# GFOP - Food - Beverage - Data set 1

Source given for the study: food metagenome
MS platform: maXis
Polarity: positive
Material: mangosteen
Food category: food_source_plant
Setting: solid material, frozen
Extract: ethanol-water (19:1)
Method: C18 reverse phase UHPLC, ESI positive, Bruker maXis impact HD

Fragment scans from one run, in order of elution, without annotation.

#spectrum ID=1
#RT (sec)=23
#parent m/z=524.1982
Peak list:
119.049 = 5
123.044 = 12
136.075 = 69
137.079 = 7
147.044 = 10
165.055 = 86
166.058 = 9
182.081 = 100
183.085 = 12
$$$$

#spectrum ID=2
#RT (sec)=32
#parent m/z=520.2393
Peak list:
120.080 = 86
121.084 = 9
131.049 = 3
149.059 = 7
166.086 = 100
167.090 = 12
$$$$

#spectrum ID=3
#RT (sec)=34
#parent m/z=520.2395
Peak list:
120.081 = 89
121.083 = 8
131.048 = 4
149.060 = 7
166.086 = 100
167.090 = 12
$$$$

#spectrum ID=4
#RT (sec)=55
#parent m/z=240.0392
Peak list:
68.998 = 7
87.009 = 5
98.013 = 7
107.018 = 7
111.006 = 59
115.004 = 7
115.038 = 20
120.007 = 26
124.996 = 6
129.018 = 48
133.048 = 27
134.005 = 6
139.003 = 100
140.006 = 9
143.009 = 7
157.013 = 18
157.049 = 53
158.053 = 6
158.996 = 11
177.005 = 7
184.974 = 5
185.044 = 5
$$$$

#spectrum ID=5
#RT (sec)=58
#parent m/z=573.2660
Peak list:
146.060 = 8
188.071 = 100
189.074 = 14
205.097 = 32
206.100 = 4
$$$$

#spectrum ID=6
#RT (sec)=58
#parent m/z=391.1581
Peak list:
85.027 = 2
121.028 = 15
188.071 = 6
195.064 = 3
219.017 = 2
237.019 = 2
245.101 = 5
261.070 = 4
279.075 = 9
280.077 = 2
297.086 = 8
391.158 = 100
$$$$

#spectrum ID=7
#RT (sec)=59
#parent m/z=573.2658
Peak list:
146.060 = 10
159.092 = 4
188.071 = 100
189.074 = 15
205.097 = 30
206.101 = 5
$$$$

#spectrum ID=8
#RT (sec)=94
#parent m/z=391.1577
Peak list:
121.028 = 100
122.032 = 7
141.019 = 10
195.064 = 6
213.075 = 6
391.157 = 23
$$$$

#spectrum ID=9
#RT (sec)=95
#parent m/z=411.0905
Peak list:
121.028 = 26
122.031 = 7
149.014 = 3
195.065 = 4
199.023 = 3
213.009 = 3
219.014 = 3
235.057 = 25
236.063 = 5
277.066 = 5
339.044 = 5
411.089 = 100
$$$$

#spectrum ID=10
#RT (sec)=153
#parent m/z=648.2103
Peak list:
163.040 = 4
179.069 = 5
191.071 = 11
203.072 = 5
220.097 = 4
313.103 = 8
328.121 = 4
337.110 = 5
340.118 = 8
341.101 = 23
342.110 = 7
358.130 = 100
359.132 = 26
365.026 = 5
441.100 = 4
$$$$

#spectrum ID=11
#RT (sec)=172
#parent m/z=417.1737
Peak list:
130.013 = 3
177.009 = 3
219.019 = 3
271.114 = 3
305.056 = 3
347.096 = 54
348.095 = 8
349.111 = 39
350.115 = 10
417.175 = 100
$$$$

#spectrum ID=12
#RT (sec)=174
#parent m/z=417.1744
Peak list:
129.103 = 10
169.137 = 4
311.109 = 4
347.096 = 37
348.092 = 7
349.113 = 35
350.113 = 6
417.175 = 100
$$$$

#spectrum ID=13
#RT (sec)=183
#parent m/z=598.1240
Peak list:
130.050 = 60
139.039 = 39
163.038 = 8
179.015 = 10
183.011 = 11
209.026 = 14
226.054 = 12
257.046 = 11
282.045 = 16
303.032 = 26
311.051 = 10
312.053 = 23
313.063 = 10
329.080 = 100
330.082 = 16
347.060 = 10
383.090 = 31
449.086 = 18
458.123 = 51
459.128 = 10
521.123 = 22
596.148 = 21
$$$$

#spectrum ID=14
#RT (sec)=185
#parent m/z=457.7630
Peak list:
129.100 = 8
139.039 = 100
147.044 = 7
163.039 = 10
197.010 = 7
215.023 = 6
215.140 = 7
227.024 = 10
245.035 = 13
273.071 = 6
291.083 = 6
317.031 = 10
319.068 = 7
329.039 = 7
347.044 = 25
365.052 = 17
$$$$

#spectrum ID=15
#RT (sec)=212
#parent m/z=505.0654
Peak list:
217.049 = 100
218.052 = 17
245.044 = 46
245.113 = 6
263.054 = 5
$$$$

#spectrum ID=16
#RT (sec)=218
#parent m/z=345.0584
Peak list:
86.099 = 6
105.031 = 10
107.083 = 6
123.046 = 6
125.024 = 11
167.002 = 6
167.034 = 8
185.010 = 8
185.044 = 16
195.029 = 33
249.148 = 6
264.196 = 26
266.173 = 9
267.160 = 13
275.008 = 7
291.160 = 8
308.185 = 9
326.196 = 100
327.203 = 21
345.056 = 9
$$$$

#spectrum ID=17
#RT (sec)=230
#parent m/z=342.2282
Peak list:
84.082 = 4
121.064 = 4
121.100 = 3
159.119 = 4
236.239 = 5
252.231 = 5
262.217 = 17
263.219 = 5
279.245 = 4
280.226 = 19
281.232 = 3
324.219 = 100
325.225 = 15
326.226 = 3
342.224 = 19
$$$$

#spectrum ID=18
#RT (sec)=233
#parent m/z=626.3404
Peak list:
266.210 = 3
302.233 = 5
410.254 = 5
428.264 = 8
446.275 = 16
447.282 = 4
464.286 = 8
478.992 = 4
541.007 = 9
559.019 = 4
622.034 = 5
623.032 = 100
624.036 = 26
626.338 = 7
$$$$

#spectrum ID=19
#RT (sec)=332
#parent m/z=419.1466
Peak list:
347.091 = 100
348.093 = 21
349.102 = 5
419.149 = 78
$$$$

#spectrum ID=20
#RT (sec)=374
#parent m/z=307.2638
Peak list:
93.072 = 3
135.043 = 8
189.069 = 5
190.077 = 5
206.071 = 11
218.073 = 6
219.080 = 3
221.097 = 25
234.066 = 13
248.084 = 12
249.092 = 32
250.094 = 6
264.076 = 8
276.076 = 5
279.102 = 100
280.105 = 19
292.079 = 4
$$$$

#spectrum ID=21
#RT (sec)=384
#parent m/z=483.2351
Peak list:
297.040 = 16
335.095 = 3
353.102 = 38
354.108 = 10
369.095 = 5
409.165 = 100
410.167 = 31
465.230 = 16
466.228 = 5
$$$$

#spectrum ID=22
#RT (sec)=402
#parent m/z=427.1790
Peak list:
219.019 = 6
281.038 = 6
307.061 = 6
313.077 = 8
323.055 = 21
324.069 = 6
325.110 = 6
335.092 = 12
336.095 = 9
337.107 = 34
338.095 = 12
339.083 = 8
353.102 = 100
354.109 = 27
355.113 = 12
356.124 = 6
369.103 = 7
409.166 = 44
410.162 = 7
425.170 = 5
$$$$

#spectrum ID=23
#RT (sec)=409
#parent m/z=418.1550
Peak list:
209.049 = 5
261.031 = 7
269.044 = 6
305.077 = 6
316.049 = 11
318.055 = 8
323.093 = 23
325.054 = 74
325.106 = 9
326.055 = 16
332.065 = 6
334.058 = 21
344.083 = 31
353.085 = 100
354.085 = 6
362.093 = 20
363.093 = 7
365.039 = 5
365.102 = 9
399.072 = 6
401.095 = 14
$$$$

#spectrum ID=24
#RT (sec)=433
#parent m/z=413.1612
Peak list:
123.044 = 5
191.032 = 18
195.031 = 8
209.044 = 4
247.099 = 18
248.102 = 4
287.054 = 4
289.069 = 12
299.017 = 6
301.035 = 100
302.038 = 15
339.120 = 3
357.094 = 7
357.135 = 6
$$$$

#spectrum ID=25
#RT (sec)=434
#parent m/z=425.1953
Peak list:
299.056 = 7
311.056 = 11
312.061 = 4
313.071 = 5
339.051 = 9
341.105 = 8
351.094 = 3
354.076 = 5
355.120 = 3
367.120 = 8
369.098 = 100
370.101 = 20
371.107 = 4
$$$$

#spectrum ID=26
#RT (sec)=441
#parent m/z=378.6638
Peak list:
158.018 = 9
185.027 = 8
211.040 = 6
219.031 = 10
237.040 = 5
240.065 = 5
255.029 = 6
269.044 = 5
280.072 = 4
285.045 = 5
299.041 = 6
305.079 = 8
308.072 = 7
312.051 = 18
323.092 = 100
324.090 = 16
325.100 = 5
330.056 = 14
364.050 = 4
$$$$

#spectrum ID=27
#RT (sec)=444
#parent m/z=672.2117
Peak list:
271.061 = 90
272.064 = 17
273.068 = 3
290.038 = 10
293.042 = 26
299.039 = 51
300.038 = 3
327.125 = 10
349.104 = 100
350.106 = 16
365.054 = 4
417.087 = 5
425.059 = 7
453.094 = 5
585.072 = 5
635.121 = 32
636.124 = 14
637.136 = 4
653.132 = 15
654.140 = 7
$$$$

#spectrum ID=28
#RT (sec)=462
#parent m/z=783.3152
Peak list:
269.044 = 30
270.047 = 4
297.021 = 8
325.055 = 9
325.108 = 34
326.112 = 8
347.089 = 8
381.168 = 5
403.152 = 100
404.156 = 25
405.161 = 4
687.154 = 4
743.219 = 6
744.227 = 3
761.225 = 8
762.230 = 4
$$$$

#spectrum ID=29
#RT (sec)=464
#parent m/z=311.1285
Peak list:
109.028 = 9
149.020 = 3
177.018 = 100
178.019 = 7
195.029 = 81
196.033 = 9
255.065 = 35
256.068 = 6
$$$$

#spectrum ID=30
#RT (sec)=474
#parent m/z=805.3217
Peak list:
285.039 = 8
341.105 = 11
367.119 = 34
369.099 = 17
379.156 = 13
383.152 = 11
397.164 = 16
407.148 = 13
425.161 = 100
426.164 = 28
677.200 = 48
678.203 = 17
679.215 = 8
691.219 = 29
692.220 = 17
715.254 = 72
716.257 = 33
717.258 = 12
731.248 = 11
733.267 = 29
734.267 = 16
805.322 = 73
$$$$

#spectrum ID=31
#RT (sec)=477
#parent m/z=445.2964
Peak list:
95.083 = 6
109.100 = 6
193.084 = 5
348.058 = 40
357.067 = 4
443.277 = 5
443.336 = 100
$$$$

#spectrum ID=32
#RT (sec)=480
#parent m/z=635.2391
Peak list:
299.054 = 4
355.118 = 100
356.121 = 22
374.097 = 3
383.095 = 10
411.179 = 13
412.180 = 5
431.100 = 3
449.115 = 6
483.130 = 5
485.147 = 5
501.145 = 7
503.145 = 5
$$$$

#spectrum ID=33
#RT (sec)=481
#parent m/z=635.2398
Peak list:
272.067 = 3
299.057 = 7
355.056 = 7
355.118 = 100
356.120 = 20
357.126 = 4
374.084 = 4
383.096 = 6
384.098 = 4
411.179 = 10
412.182 = 5
413.093 = 5
431.101 = 7
432.124 = 3
449.111 = 9
450.128 = 4
465.123 = 4
483.132 = 9
485.145 = 5
501.141 = 7
503.155 = 7
$$$$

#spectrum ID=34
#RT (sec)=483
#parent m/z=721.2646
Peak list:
299.094 = 6
313.107 = 38
314.108 = 7
341.104 = 5
365.139 = 8
379.152 = 11
575.137 = 8
593.145 = 50
594.148 = 15
595.157 = 11
607.160 = 100
608.163 = 45
609.165 = 9
631.197 = 71
632.199 = 29
633.206 = 6
647.190 = 19
648.193 = 10
649.207 = 32
650.215 = 16
663.218 = 6
721.263 = 28
$$$$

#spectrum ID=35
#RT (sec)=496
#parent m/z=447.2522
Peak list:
173.021 = 100
174.026 = 11
191.033 = 7
297.219 = 31
298.225 = 5
444.340 = 4
447.252 = 24
$$$$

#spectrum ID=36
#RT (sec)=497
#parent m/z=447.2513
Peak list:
173.021 = 100
174.024 = 8
269.043 = 3
297.220 = 21
298.227 = 4
447.251 = 13
$$$$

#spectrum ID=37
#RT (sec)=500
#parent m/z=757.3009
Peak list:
323.092 = 24
324.095 = 5
379.155 = 100
380.158 = 27
381.161 = 4
445.203 = 4
$$$$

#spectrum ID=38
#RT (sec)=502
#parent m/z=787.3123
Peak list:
323.092 = 20
324.097 = 3
325.107 = 10
355.119 = 8
379.155 = 100
380.159 = 25
381.160 = 5
409.166 = 19
410.168 = 4
475.212 = 14
476.216 = 5
647.191 = 3
$$$$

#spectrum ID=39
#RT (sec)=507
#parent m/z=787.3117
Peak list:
323.092 = 22
324.096 = 4
379.155 = 100
380.159 = 25
381.161 = 4
409.165 = 16
410.169 = 4
445.203 = 4
$$$$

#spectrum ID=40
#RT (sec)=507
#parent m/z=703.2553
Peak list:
323.091 = 30
324.095 = 7
325.105 = 5
365.106 = 31
379.155 = 100
380.159 = 27
381.162 = 4
391.156 = 5
$$$$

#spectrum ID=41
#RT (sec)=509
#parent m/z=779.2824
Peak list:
323.093 = 9
379.155 = 23
380.158 = 5
401.137 = 100
402.141 = 29
403.143 = 5
419.148 = 8
453.123 = 4
471.135 = 3
$$$$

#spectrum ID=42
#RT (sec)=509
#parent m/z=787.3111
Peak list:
323.092 = 12
325.107 = 7
353.103 = 11
355.118 = 10
379.155 = 56
380.158 = 13
409.166 = 100
410.169 = 25
411.175 = 3
445.202 = 14
446.208 = 3
475.212 = 4
647.195 = 3
$$$$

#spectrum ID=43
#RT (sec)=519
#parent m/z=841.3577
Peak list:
351.087 = 4
379.155 = 5
407.150 = 24
408.154 = 8
463.213 = 100
464.216 = 32
465.218 = 5
$$$$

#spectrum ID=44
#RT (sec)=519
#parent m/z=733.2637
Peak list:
353.109 = 13
354.103 = 4
365.113 = 5
409.165 = 100
410.169 = 41
604.546 = 4
$$$$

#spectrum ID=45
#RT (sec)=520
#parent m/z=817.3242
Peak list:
353.100 = 11
365.107 = 14
409.165 = 100
410.168 = 26
419.176 = 3
475.212 = 3
$$$$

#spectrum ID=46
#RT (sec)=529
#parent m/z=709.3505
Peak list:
173.021 = 6
185.041 = 3
203.054 = 12
233.053 = 11
265.082 = 5
365.105 = 100
366.110 = 15
417.076 = 39
418.075 = 8
419.068 = 4
433.272 = 7
677.323 = 91
678.325 = 41
679.325 = 12
680.331 = 3
709.350 = 97
$$$$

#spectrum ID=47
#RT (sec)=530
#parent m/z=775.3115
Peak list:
269.045 = 89
270.047 = 8
281.046 = 10
323.091 = 10
325.107 = 13
326.109 = 6
337.109 = 100
338.107 = 24
339.110 = 6
377.135 = 6
379.154 = 25
380.159 = 8
393.177 = 14
394.178 = 9
395.149 = 6
605.150 = 13
645.179 = 14
661.202 = 23
662.210 = 15
701.240 = 14
702.253 = 12
775.316 = 12
$$$$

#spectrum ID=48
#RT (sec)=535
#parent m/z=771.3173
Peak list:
323.091 = 30
324.100 = 4
325.105 = 8
337.106 = 4
339.090 = 6
339.119 = 6
340.129 = 4
365.107 = 4
379.155 = 100
380.158 = 30
381.156 = 5
393.172 = 4
395.152 = 10
396.157 = 3
445.208 = 3
459.220 = 14
460.227 = 5
631.205 = 5
$$$$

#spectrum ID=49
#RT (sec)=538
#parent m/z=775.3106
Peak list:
281.045 = 28
282.048 = 4
325.107 = 9
337.108 = 100
338.111 = 24
661.209 = 5
719.250 = 5
$$$$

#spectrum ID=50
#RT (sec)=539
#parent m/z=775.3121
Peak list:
281.045 = 32
282.049 = 6
325.108 = 10
337.108 = 100
338.111 = 22
339.114 = 3
$$$$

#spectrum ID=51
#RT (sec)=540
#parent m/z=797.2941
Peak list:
359.089 = 100
360.093 = 23
361.099 = 4
417.132 = 16
418.133 = 4
797.297 = 4
$$$$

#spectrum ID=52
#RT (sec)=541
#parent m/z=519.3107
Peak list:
177.018 = 22
195.030 = 16
196.027 = 5
269.045 = 7
271.059 = 58
272.060 = 14
273.077 = 15
282.242 = 100
283.246 = 12
365.106 = 4
395.185 = 17
396.188 = 6
$$$$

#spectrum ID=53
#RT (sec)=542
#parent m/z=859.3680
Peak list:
281.045 = 22
282.048 = 7
337.107 = 100
338.111 = 23
353.105 = 5
365.103 = 4
379.152 = 3
395.149 = 3
409.165 = 35
410.170 = 9
465.227 = 11
466.226 = 5
803.300 = 6
804.309 = 5
859.369 = 12
$$$$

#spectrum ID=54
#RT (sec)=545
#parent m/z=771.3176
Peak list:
323.090 = 5
337.107 = 46
338.112 = 10
379.155 = 27
380.160 = 8
393.170 = 100
394.175 = 28
395.177 = 5
445.202 = 4
$$$$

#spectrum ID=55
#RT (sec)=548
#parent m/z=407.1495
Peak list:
151.072 = 7
305.084 = 4
323.095 = 8
324.094 = 4
333.071 = 5
336.061 = 5
351.087 = 100
352.090 = 22
353.102 = 11
407.153 = 44
$$$$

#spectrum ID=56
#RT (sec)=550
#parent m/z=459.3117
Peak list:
125.022 = 4
351.087 = 100
352.089 = 10
407.150 = 61
408.153 = 8
$$$$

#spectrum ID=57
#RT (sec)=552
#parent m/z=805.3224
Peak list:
281.045 = 27
282.049 = 4
337.108 = 100
338.111 = 23
339.114 = 3
355.118 = 19
356.122 = 4
411.181 = 4
805.323 = 4
$$$$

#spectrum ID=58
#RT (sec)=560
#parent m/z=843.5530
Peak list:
173.021 = 66
174.025 = 5
191.031 = 4
433.272 = 100
434.275 = 29
435.279 = 5
$$$$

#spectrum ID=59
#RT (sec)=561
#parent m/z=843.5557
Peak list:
173.021 = 55
174.025 = 7
191.031 = 4
433.272 = 100
434.275 = 28
435.280 = 4
$$$$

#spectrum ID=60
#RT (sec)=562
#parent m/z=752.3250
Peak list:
340.027 = 15
342.045 = 3
492.076 = 7
493.075 = 3
600.279 = 100
601.281 = 42
602.282 = 11
603.282 = 3
752.325 = 85
$$$$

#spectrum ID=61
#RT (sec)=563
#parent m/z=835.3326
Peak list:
311.055 = 14
355.118 = 9
367.118 = 100
368.121 = 23
369.124 = 4
411.182 = 4
$$$$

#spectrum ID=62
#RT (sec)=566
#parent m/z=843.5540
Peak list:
173.021 = 57
174.025 = 5
191.032 = 3
433.272 = 100
434.276 = 30
435.279 = 4
$$$$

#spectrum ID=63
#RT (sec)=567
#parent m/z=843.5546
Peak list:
173.021 = 75
174.025 = 6
191.032 = 5
365.104 = 4
379.152 = 4
380.155 = 3
433.272 = 100
434.274 = 30
435.277 = 7
$$$$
